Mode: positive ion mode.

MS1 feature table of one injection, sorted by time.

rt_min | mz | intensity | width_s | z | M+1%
17.67 | 535.452 | 2.7e1 | 8 | - | -
17.67 | 102.092 | 2.0e1 | 5 | - | -
17.68 | 720.630 | 5.2e1 | 4 | - | -
17.68 | 1246.640 | 5.0e1 | 6 | - | -
17.68 | 588.500 | 4.7e1 | 4 | - | -
17.68 | 1022.565 | 3.9e1 | 5 | - | -
17.68 | 546.461 | 3.4e1 | 7 | - | -
17.68 | 1382.632 | 3.2e1 | 4 | - | -
17.68 | 1221.635 | 3.2e1 | 7 | - | -
17.68 | 1346.574 | 3.1e1 | 7 | - | -
17.68 | 818.678 | 2.3e1 | 6 | - | -
17.68 | 506.434 | 2.1e1 | 4 | - | -
17.68 | 1106.587 | 2.0e1 | 6 | - | -
17.68 | 1550.517 | 1.9e1 | 5 | - | -
17.69 | 741.817 | 6.5e1 | 9 | - | -
17.69 | 1110.691 | 6.4e1 | 7 | - | -
17.69 | 802.726 | 6.4e1 | 7 | 1 | 32
17.69 | 638.601 | 5.8e1 | 3 | - | -
17.69 | 642.530 | 4.4e1 | 4 | - | -
17.69 | 545.432 | 3.0e1 | 7 | - | -
17.69 | 1249.591 | 1.7e1 | 3 | - | -
17.70 | 540.505 | 6.6e1 | 7 | - | -
17.70 | 616.527 | 6.5e1 | 5 | - | -
17.70 | 686.586 | 6.3e1 | 9 | - | -
17.70 | 1178.647 | 5.7e1 | 4 | - | -
17.70 | 609.408 | 5.2e1 | 3 | - | -
17.70 | 938.678 | 5.0e1 | 9 | - | -
17.70 | 413.243 | 3.1e1 | 6 | - | -
17.70 | 1353.624 | 2.6e1 | 5 | - | -
17.70 | 639.502 | 2.4e1 | 3 | - | -
17.71 | 568.536 | 7.0e1 | 10 | - | -
17.71 | 809.791 | 5.5e1 | 5 | - | -
17.71 | 1178.671 | 5.2e1 | 6 | - | -
17.71 | 401.912 | 5.0e1 | 11 | - | -
17.71 | 1006.661 | 5.0e1 | 8 | - | -
17.71 | 1081.713 | 4.1e1 | 8 | - | -
17.71 | 570.544 | 3.4e1 | 5 | - | -
17.71 | 105.957 | 2.4e1 | 2 | - | -
17.71 | 1450.571 | 2.3e1 | 6 | - | -
17.71 | 544.445 | 1.9e1 | 5 | - | -
17.72 | 469.891 | 7.3e1 | 13 | - | -
17.72 | 676.616 | 6.8e1 | 6 | - | -
17.72 | 669.559 | 4.4e1 | 5 | - | -
17.72 | 1314.611 | 4.4e1 | 4 | - | -
17.72 | 666.763 | 4.2e1 | 3 | - | -
17.72 | 508.443 | 3.7e1 | 5 | - | -
17.72 | 1210.608 | 3.6e1 | 5 | - | -
17.72 | 811.603 | 2.8e1 | 4 | - | -
17.72 | 505.408 | 1.9e1 | 4 | - | -
17.72 | 578.522 | 7.8e1 | 3 | - | -
17.72 | 632.558 | 7.8e1 | 11 | - | -
17.72 | 618.545 | 7.6e1 | 9 | - | -
17.72 | 645.549 | 5.7e1 | 9 | - | -
17.72 | 673.837 | 5.5e1 | 10 | - | -
17.72 | 877.777 | 5.3e1 | 5 | - | -
17.72 | 631.533 | 4.7e1 | 6 | - | -
17.72 | 673.582 | 4.4e1 | 6 | - | -
17.72 | 524.475 | 4.0e1 | 3 | - | -
17.72 | 1142.628 | 3.8e1 | 4 | - | -
17.72 | 1278.581 | 2.8e1 | 10 | - | -
17.72 | 541.509 | 2.3e1 | 6 | - | -
17.72 | 1482.518 | 2.1e1 | 7 | - | -
17.72 | 635.838 | 2.1e1 | 5 | - | -
17.72 | 197.972 | 1.5e1 | 6 | - | -
17.73 | 663.591 | 5.9e1 | 10 | - | -
17.73 | 537.876 | 5.3e1 | 4 | - | -
17.73 | 722.639 | 5.3e1 | 4 | - | -
17.73 | 656.561 | 5.2e1 | 5 | - | -
17.73 | 601.489 | 4.5e1 | 3 | - | -
17.73 | 1421.640 | 3.0e1 | 7 | - | -
17.73 | 639.490 | 3.0e1 | 5 | - | -
17.73 | 1058.680 | 1.9e1 | 9 | - | -
17.74 | 650.596 | 7.5e1 | 5 | - | -
17.74 | 690.621 | 6.3e1 | 5 | - | -
17.74 | 870.702 | 5.8e1 | 7 | - | -
17.74 | 538.498 | 5.8e1 | 12 | - | -
17.74 | 574.480 | 5.0e1 | 11 | - | -
17.74 | 441.271 | 4.1e1 | 6 | - | -
17.74 | 508.892 | 2.1e1 | 4 | - | -
17.75 | 638.603 | 6.7e1 | 4 | - | -
17.75 | 633.555 | 6.0e1 | 4 | - | -
17.75 | 562.483 | 5.6e1 | 2 | - | -
17.75 | 672.576 | 5.6e1 | 5 | - | -
17.75 | 577.500 | 5.4e1 | 4 | - | -
17.75 | 657.540 | 4.6e1 | 7 | - | -
17.75 | 575.475 | 4.4e1 | 4 | - | -
17.75 | 670.571 | 4.3e1 | 5 | - | -
17.75 | 700.608 | 4.3e1 | 5 | - | -
17.75 | 586.486 | 4.3e1 | 6 | - | -
17.75 | 573.467 | 4.0e1 | 8 | - | -
17.75 | 612.594 | 3.0e1 | 6 | - | -
17.75 | 571.453 | 3.0e1 | 7 | - | -
17.75 | 699.575 | 2.9e1 | 4 | - | -
17.75 | 841.710 | 2.7e1 | 5 | - | -
17.75 | 242.912 | 2.2e1 | 4 | - | -
17.75 | 768.683 | 2.0e1 | 6 | - | -
17.76 | 605.524 | 6.2e1 | 5 | 3 | 99
17.76 | 579.505 | 6.1e1 | 7 | - | -
17.76 | 629.515 | 5.3e1 | 5 | - | -
17.76 | 617.519 | 5.0e1 | 11 | - | -
17.76 | 628.516 | 5.0e1 | 4 | - | -
17.76 | 641.530 | 4.4e1 | 6 | - | -
17.76 | 508.454 | 4.3e1 | 3 | - | -
17.76 | 626.502 | 3.1e1 | 4 | - | -
17.77 | 607.536 | 7.9e1 | 7 | - | -
17.77 | 602.512 | 6.7e1 | 5 | - | -
17.77 | 616.518 | 6.4e1 | 4 | - | -
17.77 | 609.556 | 6.2e1 | 10 | - | -
17.77 | 659.567 | 5.2e1 | 9 | - | -
17.77 | 548.472 | 4.8e1 | 9 | - | -
17.77 | 549.470 | 4.7e1 | 3 | - | -
17.77 | 520.445 | 3.6e1 | 11 | - | -
17.77 | 510.461 | 3.5e1 | 7 | - | -
17.77 | 1074.635 | 3.5e1 | 4 | - | -
17.77 | 569.542 | 2.8e1 | 4 | - | -
17.78 | 596.548 | 7.9e1 | 3 | - | -
17.78 | 582.543 | 7.3e1 | 11 | - | -
17.78 | 564.506 | 7.1e1 | 4 | - | -
17.78 | 595.530 | 6.5e1 | 5 | - | -
17.78 | 589.497 | 5.9e1 | 6 | - | -
17.78 | 593.541 | 5.7e1 | 4 | - | -
17.78 | 651.593 | 5.7e1 | 9 | - | -
17.78 | 649.586 | 4.9e1 | 5 | - | -
17.78 | 563.485 | 4.2e1 | 8 | - | -
17.78 | 553.507 | 4.2e1 | 4 | - | -
17.78 | 683.568 | 3.2e1 | 4 | - | -
17.78 | 1149.702 | 3.0e1 | 3 | - | -
17.78 | 714.603 | 4.2e1 | 5 | - | -
17.78 | 546.454 | 3.4e1 | 4 | - | -
17.78 | 273.162 | 3.3e1 | 3 | - | -
17.78 | 446.849 | 1.9e1 | 4 | - | -
17.79 | 643.537 | 6.2e1 | 5 | - | -
17.79 | 688.606 | 5.8e1 | 5 | - | -
17.82 | 271.876 | 7.7e1 | 3 | - | -
17.82 | 113.017 | 7.7e1 | 2 | - | -
17.82 | 300.879 | 7.3e1 | 2 | - | -
17.82 | 102.510 | 6.3e1 | 2 | - | -
17.82 | 100.016 | 6.2e1 | 2 | - | -
17.82 | 101.013 | 2.1e1 | 3 | - | -
17.83 | 313.888 | 5.3e1 | 2 | - | -
17.83 | 156.993 | 2.2e1 | 4 | - | -
17.83 | 183.962 | 5.2e1 | 3 | - | -
17.83 | 137.965 | 4.7e1 | 2 | - | -
17.84 | 158.002 | 7.2e1 | 8 | - | -
17.84 | 370.811 | 4.7e1 | 4 | - | -
17.84 | 130.013 | 3.3e1 | 2 | - | -
17.84 | 178.991 | 2.9e1 | 4 | - | -
17.86 | 358.786 | 4.7e1 | 5 | - | -
17.86 | 108.966 | 2.8e1 | 8 | - | -
17.86 | 371.812 | 2.1e1 | 5 | - | -
17.87 | 254.907 | 6.9e1 | 5 | - | -
17.87 | 165.981 | 6.5e1 | 4 | - | -
17.88 | 353.818 | 6.5e1 | 4 | - | -
17.88 | 253.897 | 6.2e1 | 5 | - | -
17.88 | 396.712 | 5.8e1 | 5 | - | -
17.88 | 272.870 | 3.1e1 | 4 | - | -
17.88 | 413.719 | 2.8e1 | 4 | - | -
17.88 | 139.469 | 2.0e1 | 3 | - | -
17.88 | 143.922 | 1.3e1 | 4 | - | -
17.89 | 239.881 | 7.3e1 | 4 | - | -
17.89 | 172.955 | 6.8e1 | 5 | - | -
17.89 | 131.933 | 5.5e1 | 5 | - | -
17.89 | 525.639 | 3.2e1 | 4 | - | -
17.89 | 102.020 | 2.4e1 | 6 | - | -
17.89 | 487.700 | 2.1e1 | 2 | - | -
17.89 | 211.896 | 1.6e1 | 4 | - | -
17.89 | 534.585 | 1.2e1 | 3 | - | -
17.91 | 145.932 | 4.3e1 | 4 | - | -
17.92 | 143.964 | 4.1e1 | 16 | - | -
17.92 | 127.970 | 2.1e1 | 9 | - | -
17.92 | 153.951 | 1.8e1 | 6 | - | -
17.93 | 256.884 | 2.5e1 | 4 | - | -
17.93 | 130.010 | 2.3e1 | 8 | - | -
17.94 | 169.976 | 5.8e1 | 12 | - | -
17.94 | 453.754 | 4.8e1 | 4 | - | -
17.94 | 138.997 | 1.8e1 | 4 | - | -
17.94 | 129.960 | 1.3e1 | 4 | - | -
17.94 | 112.960 | 6.0e1 | 11 | - | -
17.94 | 176.972 | 1.4e1 | 8 | - | -
17.95 | 139.965 | 4.9e1 | 6 | - | -
17.95 | 156.965 | 4.9e1 | 9 | - | -
17.95 | 126.968 | 3.4e1 | 7 | - | -
17.95 | 110.525 | 2.8e1 | 3 | - | -
17.95 | 127.461 | 1.5e1 | 7 | - | -
17.95 | 247.930 | 1.3e1 | 4 | - | -
17.96 | 148.469 | 1.3e1 | 8 | - | -
17.97 | 147.970 | 6.8e1 | 12 | - | -
17.97 | 142.965 | 6.7e1 | 10 | - | -
17.97 | 171.993 | 6.4e1 | 5 | - | -
17.97 | 287.877 | 5.3e1 | 5 | - | -
17.97 | 275.881 | 4.3e1 | 10 | - | -
17.98 | 155.986 | 3.2e1 | 4 | - | -
17.98 | 293.842 | 2.2e1 | 3 | - | -
17.98 | 282.906 | 1.6e1 | 4 | - | -
17.98 | 412.725 | 1.5e1 | 3 | - | -
17.99 | 133.973 | 2.3e1 | 5 | - | -
17.99 | 350.850 | 1.9e1 | 6 | - | -
17.99 | 271.878 | 1.5e1 | 4 | - | -
17.99 | 210.920 | 3.5e1 | 2 | - | -
17.99 | 131.973 | 2.4e1 | 6 | - | -
17.99 | 153.000 | 2.2e1 | 4 | - | -
17.99 | 109.026 | 1.7e1 | 6 | - | -
18.00 | 334.857 | 5.2e1 | 4 | - | -
18.00 | 145.932 | 4.9e1 | 3 | - | -
18.00 | 144.985 | 3.2e1 | 6 | - | -
18.00 | 146.976 | 2.8e1 | 10 | - | -
18.01 | 110.521 | 3.2e1 | 7 | - | -
18.01 | 172.962 | 1.7e1 | 5 | - | -
18.01 | 206.424 | 1.3e1 | 4 | - | -
18.02 | 293.839 | 3.3e1 | 3 | - | -
18.02 | 309.832 | 2.6e1 | 4 | - | -
18.03 | 310.836 | 4.4e1 | 4 | - | -
18.03 | 127.459 | 2.0e1 | 7 | - | -
18.04 | 156.975 | 3.1e1 | 3 | - | -
18.04 | 134.476 | 1.5e1 | 6 | - | -
18.04 | 127.967 | 1.4e1 | 4 | - | -
18.05 | 334.854 | 5.8e1 | 6 | - | -
18.05 | 223.904 | 2.3e1 | 6 | - | -
18.05 | 332.869 | 1.4e1 | 4 | - | -
18.05 | 338.829 | 3.9e1 | 7 | - | -
18.05 | 310.830 | 3.9e1 | 10 | - | -
18.05 | 110.525 | 2.3e1 | 4 | - | -
18.06 | 131.931 | 1.6e1 | 4 | - | -
18.06 | 102.021 | 1.5e1 | 7 | - | -
18.07 | 193.920 | 7.5e1 | 8 | - | -
18.08 | 287.874 | 4.9e1 | 4 | - | -
18.09 | 363.770 | 3.5e1 | 7 | - | -
18.09 | 408.771 | 3.5e1 | 5 | - | -
18.09 | 125.473 | 1.9e1 | 10 | - | -
18.10 | 165.446 | 3.8e1 | 11 | - | -
18.10 | 185.955 | 2.6e1 | 3 | - | -
18.10 | 304.872 | 1.8e1 | 4 | - | -
18.10 | 158.000 | 2.0e1 | 6 | - | -
18.10 | 185.912 | 1.9e1 | 11 | - | -
18.12 | 147.968 | 4.4e1 | 6 | - | -
18.12 | 310.835 | 3.5e1 | 4 | - | -
18.12 | 263.855 | 3.3e1 | 6 | - | -
18.12 | 291.846 | 1.7e1 | 4 | - | -
18.12 | 309.835 | 1.3e1 | 4 | - | -
18.13 | 410.747 | 2.3e1 | 12 | - | -
18.14 | 193.917 | 6.1e1 | 5 | - | -
18.14 | 234.942 | 5.4e1 | 8 | - | -
18.14 | 406.762 | 1.4e1 | 4 | - | -
18.15 | 408.763 | 4.4e1 | 7 | - | -
18.16 | 256.876 | 1.9e1 | 4 | - | -
18.16 | 165.449 | 2.7e1 | 9 | - | -
18.18 | 363.772 | 3.2e1 | 12 | - | -
18.18 | 156.968 | 2.2e1 | 5 | - | -
18.18 | 185.962 | 1.2e1 | 3 | - | -
18.19 | 509.680 | 1.8e1 | 3 | - | -
18.20 | 287.876 | 6.5e1 | 8 | - | -
18.20 | 117.941 | 2.3e1 | 4 | - | -
18.20 | 100.513 | 2.0e1 | 6 | - | -
18.21 | 338.826 | 3.5e1 | 3 | - | -
18.22 | 142.963 | 7.5e1 | 17 | - | -
18.22 | 145.932 | 2.6e1 | 4 | - | -
18.22 | 410.756 | 1.9e1 | 9 | - | -
18.22 | 318.783 | 1.7e1 | 3 | - | -
18.23 | 293.841 | 3.8e1 | 6 | - | -
18.24 | 338.831 | 2.7e1 | 5 | - | -
18.25 | 186.953 | 6.6e1 | 4 | - | -
18.25 | 139.965 | 6.6e1 | 21 | - | -
18.25 | 193.917 | 5.3e1 | 7 | - | -
18.25 | 126.966 | 1.9e1 | 3 | - | -
18.27 | 304.868 | 1.8e1 | 4 | - | -
18.27 | 143.962 | 4.9e1 | 17 | - | -
18.27 | 259.880 | 3.0e1 | 4 | - | -
18.28 | 112.962 | 3.2e1 | 15 | - | -
18.28 | 263.854 | 3.1e1 | 3 | - | -
18.28 | 108.969 | 1.5e1 | 3 | - | -
18.31 | 414.715 | 2.6e1 | 3 | - | -
18.31 | 117.937 | 2.5e1 | 8 | - | -
18.32 | 135.947 | 1.3e1 | 10 | - | -
18.33 | 303.866 | 1.4e1 | 4 | - | -
18.34 | 114.970 | 4.2e1 | 8 | - | -
18.34 | 263.857 | 2.4e1 | 4 | - | -
18.36 | 217.859 | 1.4e1 | 3 | - | -
18.38 | 275.879 | 2.0e1 | 4 | - | -
18.38 | 236.934 | 1.6e1 | 9 | - | -
18.41 | 193.919 | 4.5e1 | 11 | - | -
18.41 | 338.832 | 2.1e1 | 7 | - | -
18.41 | 102.015 | 1.3e1 | 3 | - | -
18.43 | 414.724 | 2.2e1 | 11 | - | -
18.45 | 158.002 | 2.0e1 | 3 | - | -
18.45 | 293.836 | 1.3e1 | 3 | - | -
18.48 | 287.878 | 1.9e1 | 3 | - | -
18.48 | 156.967 | 1.5e1 | 10 | - | -
18.49 | 246.859 | 4.7e1 | 5 | - | -
18.50 | 159.966 | 3.0e1 | 10 | - | -
18.54 | 114.969 | 2.2e1 | 6 | - | -
18.55 | 408.770 | 1.9e1 | 6 | - | -
18.56 | 145.932 | 4.2e1 | 5 | - | -
18.56 | 159.969 | 3.0e1 | 10 | - | -
18.56 | 107.957 | 2.0e1 | 13 | - | -
18.58 | 235.862 | 1.3e1 | 7 | - | -
18.60 | 117.941 | 3.5e1 | 20 | - | -
18.61 | 139.963 | 3.0e1 | 5 | - | -
18.61 | 114.971 | 2.1e1 | 5 | - | -
18.62 | 145.937 | 4.3e1 | 3 | - | -
18.62 | 186.956 | 3.8e1 | 8 | - | -
18.62 | 135.944 | 2.0e1 | 3 | - | -
18.63 | 143.960 | 5.1e1 | 25 | - | -
18.64 | 130.971 | 6.4e1 | 10 | - | -
18.64 | 146.940 | 2.5e1 | 10 | - | -
18.66 | 112.962 | 1.6e1 | 6 | - | -
18.67 | 158.005 | 1.2e1 | 6 | - | -
18.69 | 130.969 | 5.7e1 | 22 | - | -
18.70 | 246.852 | 2.4e1 | 5 | - | -
18.71 | 182.969 | 2.1e1 | 7 | - | -
18.72 | 159.965 | 1.9e1 | 8 | - | -
18.73 | 100.937 | 2.3e1 | 11 | - | -
18.73 | 114.973 | 1.6e1 | 4 | - | -
18.75 | 139.962 | 2.8e1 | 3 | - | -
18.76 | 241.878 | 1.5e1 | 4 | - | -
18.76 | 142.960 | 3.0e1 | 3 | - | -
18.78 | 118.946 | 7.2e1 | 49 | - | -
18.78 | 135.944 | 2.8e1 | 4 | - | -
18.78 | 107.955 | 2.5e1 | 31 | - | -
18.78 | 114.965 | 1.9e1 | 5 | - | -
18.80 | 258.878 | 2.8e1 | 6 | - | -
18.80 | 263.857 | 2.0e1 | 4 | - | -
18.80 | 262.852 | 1.5e1 | 8 | - | -
18.82 | 186.953 | 3.6e1 | 10 | - | -
18.83 | 193.921 | 1.9e1 | 6 | - | -
18.85 | 142.959 | 3.3e1 | 4 | - | -
18.87 | 263.856 | 1.6e1 | 5 | - | -
18.88 | 100.941 | 1.5e1 | 3 | - | -
18.89 | 246.855 | 2.0e1 | 8 | - | -
18.91 | 159.964 | 1.6e1 | 4 | - | -
18.92 | 145.932 | 4.9e1 | 11 | - | -
18.92 | 262.849 | 1.3e1 | 6 | - | -
18.95 | 139.963 | 2.4e1 | 15 | - | -
18.98 | 158.005 | 1.2e1 | 4 | - | -
19.01 | 135.948 | 4.5e1 | 9 | - | -
19.02 | 100.939 | 2.0e1 | 8 | - | -
19.07 | 258.883 | 1.7e1 | 7 | - | -
19.08 | 163.940 | 1.8e1 | 8 | - | -
19.09 | 146.939 | 2.7e1 | 9 | - | -
19.11 | 143.958 | 3.7e1 | 5 | - | -
19.11 | 114.969 | 1.4e1 | 5 | - | -
19.12 | 106.997 | 1.5e1 | 3 | - | -
19.13 | 145.935 | 5.5e1 | 8 | - | -
19.18 | 100.939 | 2.2e1 | 8 | - | -
19.21 | 135.949 | 3.4e1 | 9 | - | -
19.23 | 195.911 | 1.3e1 | 6 | - | -
19.24 | 117.941 | 5.0e1 | 11 | - | -
19.25 | 163.937 | 1.3e1 | 4 | - | -
19.26 | 159.965 | 1.5e1 | 11 | - | -
19.27 | 145.932 | 4.0e1 | 3 | - | -
19.30 | 100.937 | 1.8e1 | 5 | - | -
19.34 | 135.947 | 3.0e1 | 5 | - | -
19.34 | 186.956 | 2.6e1 | 6 | - | -
19.35 | 128.953 | 4.4e1 | 23 | - | -
19.36 | 146.943 | 2.1e1 | 6 | - | -
19.37 | 146.938 | 2.2e1 | 4 | - | -
19.39 | 142.964 | 2.2e1 | 8 | - | -
19.39 | 114.963 | 1.3e1 | 7 | - | -
